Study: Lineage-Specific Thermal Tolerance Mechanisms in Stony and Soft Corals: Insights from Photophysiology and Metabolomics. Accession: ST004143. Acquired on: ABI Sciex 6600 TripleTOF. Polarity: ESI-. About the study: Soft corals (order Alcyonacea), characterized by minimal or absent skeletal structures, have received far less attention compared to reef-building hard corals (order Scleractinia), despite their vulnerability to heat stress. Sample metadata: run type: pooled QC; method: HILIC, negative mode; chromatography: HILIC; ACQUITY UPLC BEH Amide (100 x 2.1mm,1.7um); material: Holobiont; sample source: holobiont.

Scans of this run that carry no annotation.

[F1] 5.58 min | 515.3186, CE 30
[145.095, 2];
[186.122, 5];
[230.145, 4];
[414.258, 3];
[471.262, 1];
[471.301, 27];
[485.311, 8];
[497.305, 4];
[497.327, 1];
[515.319, 100]

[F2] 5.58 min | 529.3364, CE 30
[130.070, 4];
[485.308, 100];
[529.333, 48]

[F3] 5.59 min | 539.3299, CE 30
[228.174, 23];
[382.246, 11];
[453.309, 20];
[539.328, 100]

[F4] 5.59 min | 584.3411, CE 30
[584.303, 12];
[584.314, 8];
[584.348, 30];
[584.375, 100]

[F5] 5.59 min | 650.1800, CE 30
[61.989, 100];
[589.190, 11];
[590.181, 20];
[590.209, 20];
[650.180, 9]

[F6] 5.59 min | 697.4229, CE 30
[511.314, 9];
[679.421, 10];
[697.416, 100]

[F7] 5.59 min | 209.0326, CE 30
[43.021, 70];
[59.011, 41];
[61.992, 21];
[71.012, 33];
[83.011, 72];
[89.025, 100]

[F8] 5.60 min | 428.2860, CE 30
[87.057, 39];
[130.082, 18];
[145.099, 100];
[157.058, 33];
[173.100, 7];
[428.288, 48]

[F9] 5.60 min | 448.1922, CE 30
[144.080, 12];
[340.207, 71];
[418.193, 59];
[433.164, 100]

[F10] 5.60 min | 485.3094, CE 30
[145.095, 12];
[228.166, 4];
[273.161, 4];
[441.319, 4];
[485.305, 100]

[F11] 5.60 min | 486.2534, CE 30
[113.036, 20];
[442.280, 100];
[451.209, 20]

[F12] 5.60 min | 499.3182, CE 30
[144.080, 7];
[145.104, 11];
[455.340, 22];
[499.312, 100]

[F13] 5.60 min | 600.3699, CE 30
[130.062, 7];
[471.282, 21];
[556.361, 30];
[570.355, 100]

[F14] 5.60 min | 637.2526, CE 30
[593.215, 44];
[593.245, 31];
[600.352, 4];
[637.258, 100]

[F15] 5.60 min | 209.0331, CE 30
[57.036, 39];
[59.015, 100];
[87.006, 97]

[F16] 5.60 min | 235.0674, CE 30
[66.006, 100]

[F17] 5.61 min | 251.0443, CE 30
[59.017, 87];
[61.989, 100]

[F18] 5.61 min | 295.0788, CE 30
[109.077, 48];
[210.060, 100]

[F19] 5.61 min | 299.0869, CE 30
[59.015, 4];
[88.040, 100];
[130.064, 7];
[201.026, 4]

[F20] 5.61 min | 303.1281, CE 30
[74.026, 58];
[125.040, 100];
[155.079, 28];
[225.051, 34]

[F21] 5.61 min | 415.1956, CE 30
[61.990, 72];
[88.038, 14];
[128.034, 35];
[130.062, 100];
[153.067, 94];
[397.180, 15];
[415.193, 78]

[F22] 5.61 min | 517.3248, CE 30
[473.299, 100]

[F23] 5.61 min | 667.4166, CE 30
[667.294, 35];
[667.341, 47];
[667.404, 100];
[667.428, 50];
[667.455, 18]

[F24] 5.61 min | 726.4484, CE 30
[726.280, 7];
[726.462, 100]

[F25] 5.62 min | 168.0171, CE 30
[41.015, 100]

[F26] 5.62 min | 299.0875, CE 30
[88.040, 100];
[130.063, 7]

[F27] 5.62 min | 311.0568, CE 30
[59.013, 100];
[153.064, 54]

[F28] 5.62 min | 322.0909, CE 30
[88.040, 100]

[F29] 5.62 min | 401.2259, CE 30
[59.013, 5];
[61.994, 13];
[88.039, 65];
[130.064, 100];
[183.124, 62]

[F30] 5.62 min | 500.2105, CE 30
[500.194, 23];
[500.223, 69];
[500.260, 100];
[500.312, 50];
[500.332, 12]

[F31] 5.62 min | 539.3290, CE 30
[228.171, 9];
[323.177, 7];
[539.329, 100]

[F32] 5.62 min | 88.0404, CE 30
[88.043, 100]

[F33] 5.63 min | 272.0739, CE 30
[88.039, 44];
[168.025, 100];
[170.030, 67]

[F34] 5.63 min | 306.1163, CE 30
[88.041, 21];
[128.033, 100]

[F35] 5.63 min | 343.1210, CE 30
[74.023, 28];
[170.023, 42];
[241.081, 100]

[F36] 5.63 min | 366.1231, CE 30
[88.045, 48];
[130.062, 58];
[170.027, 100];
[223.978, 77];
[264.079, 55];
[306.112, 30]

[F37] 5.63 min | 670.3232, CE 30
[130.063, 45];
[652.408, 100]

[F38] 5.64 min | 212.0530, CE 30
[57.979, 44];
[88.040, 54];
[171.615, 100]

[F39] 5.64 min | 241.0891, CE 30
[59.018, 100];
[114.969, 93]

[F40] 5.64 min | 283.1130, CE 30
[59.015, 4];
[88.041, 100];
[130.062, 12]

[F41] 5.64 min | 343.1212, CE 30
[169.005, 42];
[239.056, 100];
[299.121, 56]

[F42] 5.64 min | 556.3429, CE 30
[556.250, 19];
[556.346, 100]

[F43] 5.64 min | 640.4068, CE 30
[464.292, 2];
[596.317, 11];
[610.384, 11];
[610.404, 26];
[640.399, 100]

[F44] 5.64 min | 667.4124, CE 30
[242.152, 1];
[667.420, 100]

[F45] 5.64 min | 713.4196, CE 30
[669.380, 30];
[669.407, 32];
[669.451, 7];
[681.267, 10];
[713.423, 100]

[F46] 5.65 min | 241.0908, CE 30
[59.011, 37];
[158.960, 100]

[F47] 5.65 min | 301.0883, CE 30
[88.040, 100]

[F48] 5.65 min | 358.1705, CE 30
[88.040, 52];
[186.129, 100]

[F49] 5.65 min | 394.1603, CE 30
[332.127, 100]

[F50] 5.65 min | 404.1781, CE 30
[61.989, 13];
[130.064, 14];
[174.085, 21];
[184.114, 33];
[298.142, 56];
[316.119, 100];
[360.159, 69]

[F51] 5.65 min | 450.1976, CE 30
[207.077, 13];
[242.122, 7];
[432.184, 56];
[450.200, 100]

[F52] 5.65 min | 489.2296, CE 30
[366.191, 43];
[445.204, 36];
[489.230, 100]

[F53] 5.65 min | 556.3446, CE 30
[299.210, 10];
[556.348, 100]

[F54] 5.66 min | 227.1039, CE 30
[121.028, 100]

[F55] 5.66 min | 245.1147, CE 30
[97.033, 32];
[112.078, 52];
[130.082, 19];
[130.090, 100];
[140.072, 52];
[140.111, 52];
[148.971, 54]

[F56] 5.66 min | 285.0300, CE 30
[225.004, 100]

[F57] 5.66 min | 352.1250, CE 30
[55.020, 81];
[83.018, 100]

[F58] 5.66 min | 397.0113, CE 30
[317.056, 100];
[317.097, 5];
[335.027, 4]

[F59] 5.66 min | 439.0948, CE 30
[194.041, 47];
[395.105, 100];
[395.114, 44]

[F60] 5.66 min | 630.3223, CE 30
[612.333, 6];
[630.329, 100]

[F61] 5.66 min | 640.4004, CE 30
[596.282, 17];
[596.359, 7];
[610.383, 21];
[610.410, 15];
[640.408, 100]

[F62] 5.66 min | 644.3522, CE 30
[614.333, 100]

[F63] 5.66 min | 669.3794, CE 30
[484.297, 4];
[669.386, 100]

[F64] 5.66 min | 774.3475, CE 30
[730.316, 97];
[774.357, 100]

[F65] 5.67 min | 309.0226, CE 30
[70.032, 100]

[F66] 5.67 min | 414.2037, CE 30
[143.115, 25];
[144.115, 37];
[326.186, 38];
[370.178, 20];
[370.283, 100]

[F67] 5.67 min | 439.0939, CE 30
[65.998, 22];
[194.040, 13];
[395.102, 100]

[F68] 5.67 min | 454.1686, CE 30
[119.041, 72];
[130.060, 50];
[130.067, 100]

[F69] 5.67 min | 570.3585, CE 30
[257.162, 22];
[526.286, 34];
[570.353, 100]

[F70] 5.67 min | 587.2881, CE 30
[557.282, 15];
[587.290, 100]

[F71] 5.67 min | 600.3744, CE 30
[556.275, 10];
[556.353, 100]

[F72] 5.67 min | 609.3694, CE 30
[545.261, 26];
[565.351, 100]

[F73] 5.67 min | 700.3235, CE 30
[700.319, 18];
[700.341, 95];
[700.383, 100]

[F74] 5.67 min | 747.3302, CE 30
[703.420, 100]

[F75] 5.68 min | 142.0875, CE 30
[59.015, 100]

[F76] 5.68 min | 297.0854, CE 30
[100.972, 100]

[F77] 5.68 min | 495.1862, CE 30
[291.095, 4];
[465.167, 50];
[495.190, 100]

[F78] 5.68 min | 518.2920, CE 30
[227.135, 41];
[227.161, 14];
[269.098, 74];
[488.211, 100]

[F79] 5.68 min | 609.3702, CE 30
[246.144, 5];
[565.344, 100];
[609.364, 39]

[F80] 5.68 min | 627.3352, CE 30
[156.991, 67];
[627.327, 100]

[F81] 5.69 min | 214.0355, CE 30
[41.016, 48];
[59.017, 67];
[74.028, 86];
[78.958, 100];
[88.039, 47];
[130.055, 29];
[152.042, 62];
[152.995, 62]

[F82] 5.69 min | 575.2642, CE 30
[545.249, 18];
[575.262, 100]

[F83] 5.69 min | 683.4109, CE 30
[653.418, 11];
[683.408, 100]

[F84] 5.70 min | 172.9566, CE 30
[116.950, 12];
[136.935, 100]

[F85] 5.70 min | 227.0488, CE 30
[59.016, 100];
[121.029, 86]

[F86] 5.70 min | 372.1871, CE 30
[73.037, 6];
[130.065, 4];
[145.095, 31];
[187.107, 93];
[258.147, 41];
[271.176, 100]

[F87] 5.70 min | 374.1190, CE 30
[127.052, 37];
[145.064, 100];
[156.078, 33];
[159.082, 8];
[187.108, 36];
[228.093, 50];
[330.139, 84]

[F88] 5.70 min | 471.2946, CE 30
[172.109, 17];
[471.294, 100]

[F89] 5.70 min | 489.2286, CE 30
[415.183, 7];
[415.209, 7];
[427.198, 7];
[445.189, 14];
[445.206, 100]

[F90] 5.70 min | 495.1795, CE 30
[495.177, 48];
[495.195, 100]

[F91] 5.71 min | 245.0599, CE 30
[109.043, 97];
[116.951, 100];
[135.054, 64]
